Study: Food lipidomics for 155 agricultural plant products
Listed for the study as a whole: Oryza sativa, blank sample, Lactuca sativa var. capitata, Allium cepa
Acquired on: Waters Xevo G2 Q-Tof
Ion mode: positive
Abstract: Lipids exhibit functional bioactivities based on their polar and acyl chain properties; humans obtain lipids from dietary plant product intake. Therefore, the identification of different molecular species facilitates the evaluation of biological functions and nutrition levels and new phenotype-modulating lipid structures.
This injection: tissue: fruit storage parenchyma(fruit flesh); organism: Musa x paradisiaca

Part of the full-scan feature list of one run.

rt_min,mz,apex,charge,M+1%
8.40,251.1796,5.8e2,-,-
8.40,866.8114,4.2e2,-,-
8.40,828.7255,3.3e2,-,-
8.40,851.5959,3.1e2,-,-
8.40,952.8402,3.0e2,-,-
8.40,851.7650,5.0e2,-,-
8.40,825.7444,3.4e2,-,-
8.41,803.7382,4.6e2,-,-
8.41,167.0348,4.1e2,-,-
8.41,804.7584,3.8e2,-,-
8.41,279.1616,3.6e2,-,-
8.41,966.8277,2.7e2,-,-
8.42,188.9574,1.0e3,-,-
8.42,183.1476,6.7e2,-,-
8.42,756.5519,3.8e2,-,-
8.42,185.1143,3.7e2,-,-
8.42,974.8337,3.3e2,-,-
8.42,691.5130,2.9e2,-,-
8.43,545.5030,9.8e2,-,-
8.43,972.8536,8.2e2,-,-
8.43,190.9588,8.2e2,-,-
8.43,902.8023,7.2e2,-,-
8.43,837.7812,5.5e2,-,-
8.43,872.7622,4.7e2,-,-
8.43,839.7846,2.8e2,-,-
8.43,169.1341,9.4e2,-,-
8.43,865.8196,8.8e2,-,-
8.43,139.1225,5.4e2,-,-
8.43,887.7821,5.0e2,-,-
8.43,129.1039,4.4e2,-,-
8.43,903.7518,2.9e2,-,-
8.44,866.7872,6.1e2,-,-
8.44,977.8297,4.3e2,-,-
8.45,149.0256,9.6e2,-,-
8.45,856.6748,6.3e2,-,-
8.45,690.6170,4.5e2,-,-
8.45,887.7996,4.1e2,-,-
8.45,903.8004,3.9e2,-,-
8.45,812.7520,3.4e2,-,-
8.45,691.6026,2.9e2,-,-
